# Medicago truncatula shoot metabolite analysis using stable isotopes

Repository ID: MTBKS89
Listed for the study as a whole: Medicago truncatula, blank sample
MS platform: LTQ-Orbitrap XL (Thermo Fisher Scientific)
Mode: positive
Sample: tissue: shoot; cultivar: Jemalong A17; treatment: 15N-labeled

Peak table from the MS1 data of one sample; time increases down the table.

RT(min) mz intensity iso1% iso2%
15.41 321.106 3.3e5 13 -
15.44 378.130 1.9e5 - -
15.44 379.127 1.3e5 - -
15.44 337.140 1.3e5 - -
15.47 377.133 3.9e5 - -
15.47 227.103 1.8e5 12 79
15.50 312.166 2.0e5 - -
15.50 341.048 1.4e5 - -
15.53 319.137 7.9e5 14 -
15.53 243.097 5.8e5 11 -
15.53 242.100 4.7e5 11 14
15.53 314.181 4.1e5 12 -
15.53 342.213 4.0e5 16 -
15.53 307.093 3.8e5 15 15
15.53 462.208 3.6e5 - -
15.53 301.056 2.9e5 14 -
15.53 297.155 2.5e5 14 -
15.53 336.093 2.4e5 14 -
15.53 463.206 2.2e5 - -
15.53 266.173 1.4e5 - -
15.53 135.102 1.4e5 - -
15.53 461.211 1.3e5 - -
15.53 150.548 1.2e5 - -
15.53 199.050 1.2e5 20 -
15.56 336.142 4.7e5 14 -
15.56 341.098 4.4e5 12 -
15.56 157.063 3.5e5 8 -
15.56 335.145 3.3e5 14 19
15.56 340.101 2.9e5 16 19
15.56 156.066 2.7e5 7 10
15.56 199.548 1.8e5 14 -
15.59 433.184 1.9e5 16 -
15.59 457.141 1.2e5 - -
15.62 221.092 5.0e5 12 28
15.62 339.129 1.7e5 - -
15.62 321.118 1.5e5 - -
15.62 361.111 1.4e5 15 -
15.62 222.089 1.2e5 - -
15.65 281.150 2.9e5 14 61
15.65 446.260 1.6e5 - -
15.68 272.208 1.3e5 - -
15.68 331.103 1.2e5 17 -
15.71 449.130 6.3e5 20 -
15.71 471.112 1.8e5 23 -
15.71 298.150 1.8e5 - -
15.74 235.144 1.7e5 - -
15.77 220.082 6.7e5 9 10
15.77 243.061 1.7e5 - -
15.77 326.145 1.7e5 - -
15.77 205.133 1.2e5 - -
15.77 242.064 1.2e5 - -
15.80 179.071 5.8e5 12 -
15.80 158.557 4.2e5 15 -
15.80 363.163 1.6e5 - -
15.80 317.082 1.3e5 - -
15.84 254.160 5.0e5 10 -
15.84 163.060 5.0e5 7 -
15.84 321.086 4.2e5 10 -
15.84 167.563 4.2e5 11 -
15.84 237.134 3.4e5 - -
15.84 557.213 3.1e5 - -
15.84 495.242 3.1e5 - -
15.84 219.123 2.8e5 - -
15.84 289.126 2.8e5 - -
15.84 746.236 2.4e5 28 -
15.84 139.531 2.0e5 - -
15.84 279.988 1.7e5 - -
15.84 282.191 1.6e5 - -
15.84 130.526 1.6e5 - -
15.84 574.203 1.3e5 - -
15.84 284.171 1.2e5 - -
15.84 497.218 1.2e5 - -
15.87 318.155 3.4e5 13 -
15.87 267.144 2.4e5 - -
15.87 145.050 1.8e5 - -
15.87 312.202 1.5e5 - -
15.87 325.186 1.4e5 15 -
15.91 408.130 2.7e5 - -
15.91 361.111 2.2e5 14 -
15.91 321.118 1.9e5 - -
15.94 159.078 5.3e5 - -
15.94 356.156 4.9e5 14 -
15.94 339.129 2.3e5 - -
15.94 135.101 2.3e5 - -
15.94 400.182 1.3e5 - -
15.97 228.123 2.0e5 - -
15.97 229.120 1.3e5 - -
15.97 243.183 1.3e5 35 -
16.00 424.255 1.2e5 - -
16.00 457.142 1.2e5 - -
16.05 316.128 8.1e5 28 -
16.05 315.179 7.6e5 35 3
16.05 335.111 6.1e5 14 9
16.05 615.285 5.8e5 27 4
16.05 610.329 5.0e5 23 -
16.05 381.107 3.9e5 18 -
16.05 464.202 2.5e5 46 -
16.05 321.113 2.3e5 17 -
16.05 298.100 2.2e5 21 -
16.05 350.066 1.9e5 29 -
16.05 414.084 1.9e5 - -
16.05 117.091 1.7e5 - -
16.05 710.231 1.6e5 - -
16.05 700.262 1.5e5 21 -
16.05 493.173 1.5e5 20 -
16.05 370.244 1.5e5 16 -
16.05 188.568 1.3e5 19 -
16.05 373.184 1.2e5 - -
16.13 158.081 7.6e5 8 17
16.15 204.136 2.6e5 11 -
16.15 203.139 1.4e5 - -
16.15 181.060 1.3e5 - -
16.18 337.090 2.2e5 - -
16.18 197.544 1.2e5 - -
16.18 177.031 1.2e5 - -
16.21 347.199 1.3e5 - -
16.25 234.074 1.5e5 - -
16.25 281.160 1.5e5 - -
16.25 355.129 1.2e5 - -
16.28 505.240 1.6e5 20 -
16.28 221.139 1.6e5 - -
16.28 185.117 1.6e5 - -
16.28 413.202 1.5e5 - -
16.28 229.048 1.3e5 8 -
16.35 443.162 2.8e5 - -
16.35 445.156 2.4e5 15 -
16.35 442.165 2.4e5 - -
16.35 444.159 2.0e5 - -
16.39 303.108 2.5e5 13 -
16.39 217.120 1.5e5 - -
16.42 305.077 5.7e5 12 3
16.42 356.156 5.5e5 14 -
16.42 340.114 5.1e5 14 -
16.42 323.088 4.3e5 15 -
16.42 102.034 3.4e5 - -
16.42 321.118 2.7e5 15 -
16.42 361.111 2.5e5 15 -
16.42 345.070 2.4e5 16 19
16.46 331.100 6.8e5 15 -
16.46 249.061 5.7e5 9 -
16.46 375.127 2.8e5 13 -
16.46 309.118 2.5e5 11 -
16.46 215.063 1.7e5 19 -
16.46 354.176 1.6e5 16 -
16.46 203.555 1.6e5 - -
16.46 335.134 1.6e5 - -
16.46 231.050 1.5e5 - -
16.46 393.071 1.2e5 - -
16.60 370.171 2.7e5 15 -
16.60 291.083 2.2e5 13 -
16.60 184.003 1.2e5 - -
16.64 284.207 4.9e5 12 -
16.64 102.034 3.5e5 - -
16.64 336.093 2.8e5 11 -
16.64 158.003 2.5e5 5 -
16.64 239.149 2.5e5 - -
16.64 319.066 1.8e5 13 -
16.64 256.176 1.5e5 - -
16.64 261.131 1.2e5 - -
16.64 341.048 1.2e5 - -
16.74 505.240 5.0e5 26 -
16.74 524.144 1.7e5 - -
16.74 182.052 1.4e5 15 -
16.74 430.229 1.2e5 - -
16.78 325.150 7.7e5 12 -
16.78 163.097 7.3e5 7 -
16.78 202.565 5.9e5 18 -
16.78 191.057 3.7e5 18 -
16.78 117.091 2.7e5 - -
16.78 344.123 2.5e5 - -
16.78 666.319 2.3e5 - -
16.78 409.102 2.1e5 - -
16.78 376.179 1.8e5 - -
16.78 671.274 1.7e5 - -
16.78 369.114 1.6e5 - -
16.78 370.208 1.5e5 - -
16.78 343.173 1.2e5 - -
16.81 383.155 4.7e5 17 -
16.81 405.137 4.7e5 16 -
16.81 386.203 3.7e5 16 -
16.81 400.182 1.8e5 19 -
16.81 391.158 1.2e5 22 -
16.84 339.156 2.2e5 14 56
16.84 298.186 1.5e5 - -
16.88 102.034 3.5e5 - -
16.88 379.151 1.3e5 - -
16.88 353.145 1.2e5 - -
16.92 303.082 4.0e5 - -
16.92 302.085 3.1e5 - -
16.92 301.088 1.4e5 - -
16.95 235.095 7.2e5 10 -
16.95 357.108 6.0e5 14 -
16.95 355.114 5.2e5 15 14
16.95 356.111 4.2e5 17 20
16.95 234.098 3.3e5 - -
16.95 411.187 1.8e5 14 -
16.95 257.077 1.5e5 - -
16.95 379.090 1.4e5 - -
16.99 353.135 7.1e5 17 52
16.99 354.132 3.6e5 18 21
